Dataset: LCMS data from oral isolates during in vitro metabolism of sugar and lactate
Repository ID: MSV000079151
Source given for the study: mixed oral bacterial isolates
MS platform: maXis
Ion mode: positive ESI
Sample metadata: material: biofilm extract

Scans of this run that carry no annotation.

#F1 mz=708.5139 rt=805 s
150.128 : 26
158.960 : 16
173.078 : 53
184.074 : 13
185.076 : 16
186.082 : 13
200.952 : 14
244.979 : 15
367.122 : 13
395.411 : 15
439.128 : 13
439.205 : 32
467.103 : 15
483.109 : 13
495.265 : 100
496.266 : 16
497.275 : 19
502.865 : 13
534.071 : 17
551.326 : 45
553.342 : 31
607.389 : 23
607.872 : 13
612.449 : 14
663.456 : 45
664.446 : 18
706.634 : 19
708.507 : 44

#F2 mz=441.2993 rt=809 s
116.050 : 6
187.145 : 5
190.017 : 6
199.977 : 5
224.161 : 6
257.185 : 5
261.071 : 4
268.842 : 4
293.229 : 6
306.901 : 4
335.263 : 5
339.067 : 5
371.159 : 10
393.213 : 5
393.353 : 5
408.316 : 6
419.279 : 4
421.337 : 11
422.347 : 4
423.360 : 4
424.368 : 4
438.339 : 6
438.502 : 8
439.281 : 21
439.323 : 5
439.358 : 5
439.473 : 5
441.295 : 100

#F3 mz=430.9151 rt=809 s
90.973 : 15
150.127 : 16
157.104 : 17
158.963 : 27
167.985 : 14
180.141 : 13
197.116 : 13
198.143 : 12
214.987 : 10
215.171 : 10
226.952 : 100
227.076 : 14
227.953 : 11
228.947 : 11
238.907 : 14
267.119 : 11
273.256 : 11
294.928 : 11
296.856 : 12
383.339 : 14
385.332 : 12
393.305 : 15
428.229 : 15
428.416 : 10
428.857 : 13
429.208 : 11
429.309 : 15
429.373 : 19

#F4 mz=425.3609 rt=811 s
107.083 : 4
109.100 : 4
116.051 : 6
146.108 : 4
150.126 : 4
156.925 : 3
158.960 : 4
172.115 : 8
173.111 : 4
184.889 : 4
206.105 : 5
218.919 : 7
226.946 : 3
248.203 : 4
281.285 : 4
288.033 : 4
288.053 : 7
322.262 : 3
351.194 : 4
354.974 : 4
356.224 : 5
382.143 : 8
383.147 : 5
406.352 : 4
423.270 : 5
423.326 : 4
423.373 : 4
425.359 : 100

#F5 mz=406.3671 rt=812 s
95.094 : 3
121.058 : 3
124.999 : 3
135.003 : 3
149.019 : 3
158.956 : 3
161.133 : 4
167.996 : 3
184.073 : 5
184.102 : 4
185.076 : 4
186.891 : 3
198.140 : 4
200.947 : 3
203.181 : 4
204.992 : 4
227.190 : 4
229.195 : 3
264.280 : 3
328.263 : 4
336.978 : 3
339.181 : 3
348.216 : 3
349.186 : 3
366.904 : 3
375.175 : 4
399.350 : 4
406.366 : 100

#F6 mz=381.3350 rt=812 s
95.020 : 10
95.084 : 20
167.993 : 5
175.961 : 8
184.881 : 7
187.117 : 13
187.147 : 10
203.133 : 11
227.181 : 9
269.123 : 10
269.876 : 15
283.211 : 6
305.316 : 9
337.135 : 9
338.342 : 12
342.359 : 8
353.177 : 7
357.958 : 10
367.361 : 22
379.188 : 10
379.301 : 6
379.330 : 13
381.333 : 100

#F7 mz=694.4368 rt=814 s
134.097 : 9
136.109 : 8
148.936 : 10
150.130 : 17
151.129 : 9
173.074 : 8
201.160 : 9
226.950 : 15
239.080 : 8
283.281 : 9
294.935 : 10
315.297 : 8
352.919 : 8
359.199 : 14
420.904 : 15
421.888 : 8
424.139 : 100
425.141 : 20
426.141 : 21
430.906 : 9
464.318 : 8
488.871 : 14
518.284 : 8
558.855 : 9
560.491 : 13
653.638 : 8
654.560 : 11
691.546 : 9

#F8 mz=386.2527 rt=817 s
61.886 : 4
134.995 : 4
150.124 : 8
167.988 : 11
184.886 : 9
220.104 : 15
268.027 : 8
289.150 : 6
304.173 : 75
305.178 : 15
306.165 : 6
316.893 : 8
321.070 : 9
338.350 : 7
384.267 : 8
384.342 : 26
386.252 : 100

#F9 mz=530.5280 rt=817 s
90.977 : 11
135.002 : 12
143.992 : 12
158.964 : 12
161.134 : 15
196.120 : 12
200.951 : 25
202.034 : 13
226.953 : 23
242.257 : 12
243.939 : 11
261.061 : 12
270.986 : 24
324.980 : 11
326.913 : 16
363.174 : 12
368.239 : 11
393.005 : 11
407.236 : 15
433.205 : 14
463.354 : 17
487.317 : 13
487.395 : 20
527.378 : 12
527.527 : 12
528.438 : 24
528.546 : 12
530.524 : 100

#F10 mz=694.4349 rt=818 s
121.010 : 10
150.125 : 14
172.111 : 9
197.984 : 11
200.953 : 12
218.165 : 8
254.254 : 8
294.898 : 8
339.034 : 8
340.113 : 10
394.853 : 8
396.143 : 10
397.147 : 14
420.871 : 10
422.870 : 8
424.142 : 100
425.139 : 44
426.141 : 13
430.936 : 8
488.871 : 9
492.568 : 9
674.636 : 8
690.691 : 8
690.976 : 10
691.448 : 8
692.580 : 8
692.708 : 12
694.428 : 66

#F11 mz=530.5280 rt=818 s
90.978 : 15
135.004 : 14
149.133 : 17
150.126 : 28
196.084 : 18
220.136 : 13
233.163 : 14
245.190 : 14
270.983 : 15
326.894 : 12
351.235 : 15
362.904 : 13
366.149 : 13
396.940 : 12
405.174 : 14
413.655 : 16
443.308 : 13
463.204 : 14
464.357 : 13
465.001 : 13
469.319 : 13
485.386 : 13
487.405 : 12
489.400 : 17
527.340 : 13
528.445 : 23
528.554 : 27
530.523 : 100

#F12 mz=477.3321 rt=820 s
105.066 : 22
135.002 : 26
150.124 : 18
165.985 : 18
194.008 : 34
194.038 : 20
211.033 : 40
217.105 : 22
228.228 : 31
242.254 : 22
250.047 : 19
256.263 : 57
270.977 : 56
284.297 : 30
310.275 : 19
310.311 : 33
311.311 : 26
320.239 : 25
342.860 : 20
434.340 : 20
436.321 : 18
438.339 : 18
439.321 : 27
474.401 : 41
475.069 : 19
475.330 : 35
475.399 : 37
477.328 : 100

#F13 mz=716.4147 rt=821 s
136.114 : 15
137.102 : 14
146.062 : 12
158.963 : 46
171.004 : 13
184.889 : 14
213.138 : 15
218.921 : 12
226.957 : 19
263.181 : 14
286.947 : 13
287.237 : 15
294.943 : 24
295.208 : 16
310.008 : 17
357.156 : 14
376.310 : 21
441.299 : 23
446.909 : 13
478.163 : 14
542.931 : 15
550.522 : 14
575.548 : 15
655.593 : 13
713.474 : 15
714.545 : 15
714.680 : 17
716.409 : 100

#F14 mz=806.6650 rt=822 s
118.046 : 7
135.008 : 6
147.101 : 6
167.109 : 6
172.117 : 6
184.067 : 6
200.954 : 13
215.147 : 5
226.950 : 6
236.061 : 5
265.974 : 7
270.982 : 10
312.835 : 6
363.222 : 6
385.246 : 5
411.184 : 5
441.296 : 100
442.295 : 29
443.296 : 7
528.376 : 5
532.896 : 10
551.909 : 5
671.366 : 6
679.559 : 5
736.857 : 5
743.666 : 5
770.571 : 6
804.875 : 6

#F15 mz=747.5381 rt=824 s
136.002 : 9
150.125 : 8
158.966 : 8
172.112 : 9
200.951 : 9
226.949 : 15
228.232 : 9
228.955 : 8
236.104 : 8
301.061 : 8
422.971 : 8
441.292 : 11
447.293 : 8
457.379 : 9
458.086 : 9
473.900 : 8
543.187 : 8
613.882 : 8
679.545 : 100
680.545 : 52
681.563 : 15
702.573 : 8
744.818 : 13
745.462 : 8
745.550 : 9
745.594 : 8
745.634 : 10
745.824 : 8

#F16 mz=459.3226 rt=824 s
174.112 : 32
184.978 : 40
191.168 : 30
195.054 : 26
196.111 : 35
216.919 : 34
226.953 : 30
262.949 : 31
323.878 : 35
327.027 : 41
347.359 : 30
389.355 : 29
393.296 : 32
417.285 : 37
417.326 : 75
418.273 : 35
419.332 : 35
440.237 : 37
441.369 : 31
442.377 : 25
455.322 : 34
456.237 : 27
456.554 : 33
456.716 : 45
457.276 : 50
457.314 : 63
457.375 : 31
459.323 : 100

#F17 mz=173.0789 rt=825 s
130.067 : 6
130.155 : 7
131.083 : 4
133.075 : 8
134.097 : 6
135.100 : 12
140.047 : 5
159.091 : 8
160.109 : 7
173.078 : 100

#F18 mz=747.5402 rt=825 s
94.070 : 13
116.053 : 13
136.114 : 16
138.132 : 15
147.007 : 12
150.126 : 31
172.112 : 12
173.077 : 18
200.948 : 14
216.920 : 17
218.106 : 12
220.107 : 12
226.950 : 15
262.945 : 13
272.976 : 12
287.079 : 12
429.203 : 12
430.908 : 15
445.258 : 12
533.320 : 12
540.887 : 15
598.837 : 12
603.908 : 13
610.007 : 16
679.551 : 100
680.556 : 20
709.672 : 13
745.647 : 15

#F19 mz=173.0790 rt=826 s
114.093 : 4
126.969 : 3
156.115 : 6
160.104 : 7
171.056 : 5
173.078 : 100

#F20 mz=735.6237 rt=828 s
135.007 : 38
150.125 : 95
158.960 : 42
172.114 : 32
173.079 : 100
189.137 : 32
201.966 : 32
217.108 : 37
226.872 : 33
226.955 : 53
268.960 : 37
275.914 : 35
338.064 : 35
378.328 : 38
401.927 : 35
406.974 : 38
432.989 : 51
436.749 : 34
530.853 : 34
584.922 : 34
596.968 : 34
598.520 : 34
617.511 : 34
695.529 : 37
696.590 : 42
731.585 : 34
732.572 : 33
732.619 : 52

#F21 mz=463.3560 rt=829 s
95.080 : 5
125.092 : 6
130.990 : 5
137.093 : 6
145.887 : 5
147.125 : 6
158.966 : 6
167.991 : 18
169.984 : 6
191.174 : 6
200.951 : 6
214.247 : 9
226.945 : 9
242.281 : 6
245.227 : 5
275.164 : 5
282.281 : 5
292.217 : 7
328.898 : 5
345.211 : 6
404.313 : 7
416.891 : 5
437.385 : 6
449.404 : 5
461.196 : 5
461.337 : 37
461.383 : 7
463.353 : 100

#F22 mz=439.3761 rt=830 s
136.021 : 3
150.122 : 3
169.993 : 3
216.918 : 3
218.918 : 4
227.181 : 4
233.077 : 4
240.164 : 3
243.933 : 4
261.122 : 3
287.181 : 3
300.288 : 3
315.153 : 4
322.880 : 4
368.404 : 4
391.971 : 3
394.442 : 3
395.328 : 3
396.960 : 3
405.349 : 4
419.321 : 3
437.040 : 4
437.169 : 4
437.235 : 10
437.333 : 6
437.365 : 6
437.440 : 3
439.375 : 100

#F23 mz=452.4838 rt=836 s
132.984 : 7
144.132 : 7
153.022 : 9
185.013 : 6
186.897 : 6
200.195 : 9
225.014 : 8
228.231 : 11
229.237 : 6
250.920 : 6
256.266 : 6
257.268 : 7
258.162 : 9
258.274 : 7
282.271 : 7
313.163 : 7
325.323 : 7
339.232 : 8
345.196 : 7
407.332 : 7
433.397 : 7
446.674 : 6
450.212 : 6
450.248 : 8
450.339 : 9
450.375 : 8
450.400 : 14
452.481 : 100

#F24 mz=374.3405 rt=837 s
207.103 : 5
219.251 : 3
247.010 : 5
308.999 : 3
309.195 : 5
319.129 : 7
331.168 : 4
372.160 : 4
372.265 : 5
374.339 : 100

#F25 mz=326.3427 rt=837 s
121.916 : 7
135.004 : 7
137.102 : 5
163.143 : 9
186.212 : 8
210.881 : 8
217.105 : 8
238.252 : 8
256.269 : 6
284.972 : 6
298.136 : 5
308.328 : 6
309.332 : 4
311.225 : 10
312.121 : 4
324.330 : 6
326.340 : 100

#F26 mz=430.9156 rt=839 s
110.100 : 16
116.053 : 12
158.961 : 16
167.998 : 24
194.118 : 16
206.096 : 12
226.951 : 100
228.954 : 12
231.785 : 10
293.208 : 9
365.133 : 12
386.349 : 11
401.090 : 14
413.298 : 11
427.367 : 16
428.323 : 13
428.362 : 8
428.429 : 17
429.317 : 35
429.363 : 13

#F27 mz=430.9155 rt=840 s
156.947 : 5
158.962 : 14
164.139 : 8
167.990 : 11
184.976 : 5
210.191 : 9
226.951 : 100
226.985 : 6
239.095 : 10
263.110 : 8
276.175 : 11
291.089 : 7
306.887 : 7
309.262 : 10
321.145 : 9
362.927 : 5
382.393 : 4
391.223 : 6
412.360 : 4
420.915 : 13
428.357 : 8
428.426 : 11
429.237 : 6
429.322 : 5
429.410 : 8

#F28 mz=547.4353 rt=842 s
135.004 : 24
135.103 : 25
136.112 : 27
150.126 : 46
206.085 : 22
226.945 : 20
256.263 : 20
264.167 : 25
275.269 : 22
288.240 : 24
297.336 : 21
309.983 : 25
347.300 : 22
373.309 : 19
410.757 : 20
427.400 : 19
479.375 : 21
501.396 : 19
508.544 : 34
509.320 : 19
544.394 : 30
544.482 : 42
544.545 : 39
544.807 : 20
545.380 : 24
545.488 : 63
545.597 : 22
547.433 : 100

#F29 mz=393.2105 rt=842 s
107.968 : 12
129.987 : 7
132.986 : 11
134.092 : 10
158.963 : 7
191.064 : 7
234.032 : 7
237.105 : 6
255.159 : 8
255.932 : 6
260.948 : 7
325.176 : 8
326.991 : 5
337.168 : 5
349.216 : 7
350.366 : 7
350.970 : 6
354.978 : 4
391.148 : 6
391.195 : 7
391.242 : 7
391.286 : 9
391.330 : 8
393.207 : 100

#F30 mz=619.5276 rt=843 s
125.054 : 34
150.127 : 93
173.076 : 34
211.026 : 36
247.997 : 44
287.235 : 36
309.963 : 40
332.010 : 41
333.189 : 34
363.363 : 35
365.965 : 34
393.972 : 42
415.957 : 43
415.990 : 100
416.875 : 40
453.333 : 36
455.987 : 36
458.006 : 41
477.990 : 49
482.933 : 35
540.013 : 54
558.019 : 57
581.476 : 47
616.417 : 69
616.568 : 45
617.432 : 54
617.512 : 49
617.572 : 55

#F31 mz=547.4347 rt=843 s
136.107 : 19
147.120 : 22
150.125 : 35
151.130 : 17
189.127 : 20
191.083 : 18
211.187 : 16
236.156 : 18
262.114 : 16
273.256 : 48
293.260 : 22
293.294 : 15
298.319 : 17
299.344 : 17
308.287 : 16
406.036 : 20
503.400 : 19
507.449 : 15
508.540 : 24
510.372 : 16
517.433 : 15
531.516 : 17
544.503 : 27
544.515 : 26
545.277 : 15
545.360 : 46
545.485 : 29
547.435 : 100

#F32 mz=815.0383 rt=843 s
136.109 : 21
150.126 : 99
151.133 : 47
174.128 : 24
184.074 : 22
189.129 : 21
203.102 : 24
226.951 : 21
270.979 : 38
327.128 : 18
411.763 : 18
475.275 : 21
492.547 : 30
517.464 : 23
545.333 : 18
625.545 : 19
663.860 : 19
676.587 : 21
687.627 : 19
767.128 : 19
775.547 : 42
776.584 : 18
777.546 : 35
807.166 : 25
810.885 : 20
811.550 : 32
812.654 : 19
815.029 : 100

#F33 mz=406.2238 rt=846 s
91.056 : 6
107.083 : 7
130.997 : 9
135.006 : 9
136.018 : 7
152.059 : 7
158.104 : 7
167.994 : 79
168.995 : 13
169.991 : 15
173.135 : 8
175.112 : 7
179.994 : 9
186.038 : 8
200.952 : 8
226.950 : 8
228.909 : 7
248.903 : 7
270.982 : 7
271.246 : 6
297.000 : 9
362.912 : 8
365.323 : 7
375.354 : 8
404.317 : 8
404.324 : 7
404.341 : 7
406.221 : 100

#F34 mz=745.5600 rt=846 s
132.984 : 17
134.092 : 17
135.013 : 15
150.127 : 100
150.180 : 20
151.133 : 21
164.144 : 17
200.950 : 20
204.081 : 15
215.087 : 17
217.105 : 29
270.977 : 16
339.049 : 17
430.908 : 16
485.315 : 18
489.102 : 17
491.310 : 17
525.974 : 17
613.039 : 15
625.565 : 19
707.426 : 18
707.590 : 16
709.379 : 42
710.377 : 15
742.268 : 17
742.470 : 16
743.597 : 29
745.556 : 92

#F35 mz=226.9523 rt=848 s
125.095 : 80
142.159 : 72
151.981 : 78
158.963 : 77
167.184 : 97
184.206 : 78
185.184 : 92
195.126 : 100
197.108 : 88
198.104 : 45
199.125 : 65
211.124 : 62
224.203 : 63
225.136 : 91

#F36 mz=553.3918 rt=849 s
172.123 : 9
211.034 : 11
215.176 : 8
216.924 : 10
217.100 : 7
226.260 : 8
239.191 : 8
242.068 : 7
244.963 : 8
265.969 : 7
271.122 : 8
273.292 : 7
283.272 : 7
284.066 : 9
298.347 : 16
312.174 : 11
313.183 : 28
314.180 : 8
351.180 : 7
495.576 : 8
500.822 : 9
506.568 : 8
508.550 : 13
550.626 : 57
551.398 : 7
551.538 : 14
551.631 : 100
553.392 : 85

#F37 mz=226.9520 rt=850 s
90.997 : 100
96.886 : 86
113.088 : 89
128.139 : 65
150.124 : 57
152.110 : 92
158.962 : 62
166.159 : 63
170.081 : 68
171.108 : 79
183.088 : 71
184.204 : 65
201.011 : 73
210.116 : 75
225.206 : 79

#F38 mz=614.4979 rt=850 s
102.088 : 13
120.084 : 12
134.097 : 14
150.126 : 12
151.126 : 11
203.079 : 11
208.052 : 13
217.103 : 29
226.944 : 19
262.875 : 15
282.283 : 27
292.932 : 12
293.225 : 12
312.323 : 54
313.327 : 31
333.262 : 14
355.072 : 13
526.449 : 14
557.154 : 14
557.540 : 14
573.499 : 12
611.434 : 18
611.443 : 12
611.483 : 12
612.421 : 14
612.453 : 31
612.541 : 36
614.497 : 100

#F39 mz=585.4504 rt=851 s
136.119 : 9
139.133 : 9
150.127 : 25
160.999 : 10
188.142 : 8
222.175 : 11
243.945 : 10
244.919 : 8
249.242 : 9
265.962 : 10
283.288 : 8
302.890 : 9
311.931 : 10
403.317 : 9
407.930 : 11
420.874 : 8
480.452 : 8
519.521 : 10
521.287 : 12
521.414 : 9
529.397 : 10
531.451 : 8
543.441 : 8
545.469 : 8
582.520 : 16
582.608 : 18
583.439 : 19
585.449 : 100

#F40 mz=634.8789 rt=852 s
123.042 : 13
135.083 : 13
136.112 : 14
150.127 : 13
151.126 : 19
158.963 : 23
226.246 : 14
226.945 : 24
259.142 : 11
296.904 : 12
310.316 : 15
323.252 : 21
328.310 : 12
335.254 : 13
348.201 : 12
359.228 : 12
362.927 : 41
376.318 : 14
405.338 : 12
430.921 : 16
457.341 : 13
584.508 : 11
597.461 : 16
598.474 : 17
631.460 : 18
631.807 : 14
632.555 : 100
633.147 : 14

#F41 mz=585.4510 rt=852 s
116.057 : 7
132.079 : 7
135.008 : 8
150.126 : 18
174.076 : 8
196.109 : 7
200.949 : 7
205.194 : 7
243.940 : 9
248.156 : 8
310.308 : 9
312.997 : 8
315.011 : 8
318.017 : 7
334.170 : 7
369.359 : 7
380.942 : 7
406.958 : 7
438.018 : 7
529.379 : 7
530.398 : 12
541.435 : 9
542.429 : 7
545.467 : 12
582.430 : 8
582.492 : 17
582.582 : 7
585.448 : 100

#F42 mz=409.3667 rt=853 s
100.039 : 13
107.970 : 13
127.079 : 13
135.007 : 11
136.007 : 10
149.135 : 14
157.089 : 11
161.095 : 7
177.047 : 8
187.150 : 13
203.133 : 10
203.172 : 7
216.917 : 5
240.078 : 18
250.173 : 9
255.203 : 10
258.236 : 12
270.974 : 17
271.246 : 12
312.325 : 9
337.292 : 11
368.991 : 12
393.351 : 12
394.350 : 10
394.421 : 6
407.216 : 8
407.361 : 10
409.364 : 100

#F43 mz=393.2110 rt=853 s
132.988 : 9
134.999 : 10
147.961 : 13
158.964 : 8
173.074 : 10
226.949 : 10
250.157 : 8
255.932 : 11
260.952 : 8
265.972 : 9
266.901 : 13
284.304 : 7
323.205 : 6
327.240 : 11
346.184 : 9
378.290 : 7
390.374 : 17
390.856 : 6
391.175 : 9
391.205 : 9
391.370 : 17
393.207 : 100

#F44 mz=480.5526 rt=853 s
134.055 : 13
149.133 : 22
150.124 : 13
165.984 : 13
173.132 : 13
183.174 : 13
206.105 : 16
207.063 : 16
218.918 : 13
226.947 : 15
229.189 : 17
242.285 : 22
273.170 : 15
282.227 : 14
288.027 : 13
310.307 : 15
313.170 : 16
328.201 : 12
433.191 : 14
437.260 : 15
440.951 : 14
441.301 : 16
443.106 : 13
455.220 : 16
462.501 : 20
463.422 : 15
478.433 : 34
480.552 : 100

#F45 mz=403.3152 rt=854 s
122.033 : 5
129.984 : 5
134.999 : 7
151.031 : 23
152.034 : 11
153.031 : 7
154.029 : 5
161.141 : 8
167.993 : 6
189.162 : 7
197.975 : 6
213.162 : 5
217.099 : 7
222.178 : 5
228.906 : 5
232.115 : 5
265.972 : 6
277.178 : 6
291.884 : 7
319.172 : 5
334.302 : 5
339.031 : 5
362.252 : 5
362.917 : 13
363.925 : 5
364.913 : 6
400.409 : 6
403.314 : 100

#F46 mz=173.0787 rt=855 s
134.092 : 4
135.104 : 5
145.072 : 4
148.973 : 4
156.078 : 5
159.099 : 7
173.079 : 100

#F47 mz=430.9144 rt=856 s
124.077 : 12
150.119 : 13
158.965 : 32
159.971 : 11
165.094 : 10
167.991 : 19
172.117 : 11
177.143 : 10
226.950 : 100
227.950 : 14
236.153 : 9
238.145 : 7
244.203 : 8
279.166 : 12
296.986 : 8
304.212 : 11
362.934 : 7
363.921 : 8
365.011 : 6
365.133 : 12
385.348 : 11
390.366 : 8
428.304 : 12
428.384 : 8
429.179 : 9
429.259 : 11
429.334 : 7
429.383 : 44

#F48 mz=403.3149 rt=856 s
121.093 : 7
128.952 : 8
129.988 : 31
133.105 : 13
135.001 : 15
151.031 : 30
152.032 : 8
200.940 : 7
205.103 : 12
211.242 : 10
217.102 : 8
226.962 : 10
228.909 : 9
246.918 : 8
251.178 : 6
265.960 : 20
266.956 : 6
270.976 : 7
279.210 : 12
289.201 : 10
334.753 : 8
334.971 : 8
345.244 : 8
362.923 : 7
387.363 : 9
400.484 : 12
401.204 : 7
403.312 : 100

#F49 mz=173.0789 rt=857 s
134.094 : 3
135.103 : 11
145.073 : 3
146.086 : 6
157.087 : 4
173.078 : 100

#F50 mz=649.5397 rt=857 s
136.128 : 8
137.126 : 8
150.128 : 38
150.158 : 9
151.125 : 14
158.966 : 10
204.169 : 8
226.953 : 8
252.267 : 9
264.270 : 9
309.244 : 10
323.254 : 19
325.269 : 8
342.211 : 9
342.859 : 13
362.911 : 8
363.275 : 8
430.913 : 9
443.190 : 11
454.417 : 8
583.473 : 8
585.501 : 8
603.413 : 8
608.553 : 15
646.589 : 10
647.438 : 20
647.490 : 18
649.535 : 100

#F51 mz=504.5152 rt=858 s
107.083 : 11
120.077 : 12
161.133 : 11
172.114 : 11
184.897 : 12
221.227 : 14
244.968 : 12
256.276 : 11
258.927 : 12
269.312 : 12
291.140 : 11
309.980 : 15
313.106 : 11
334.345 : 11
359.382 : 14
370.790 : 9
387.394 : 11
421.295 : 10
423.356 : 13
436.902 : 11
460.365 : 11
462.350 : 11
463.355 : 40
465.334 : 12
466.163 : 12
501.519 : 17
502.417 : 16
504.510 : 100
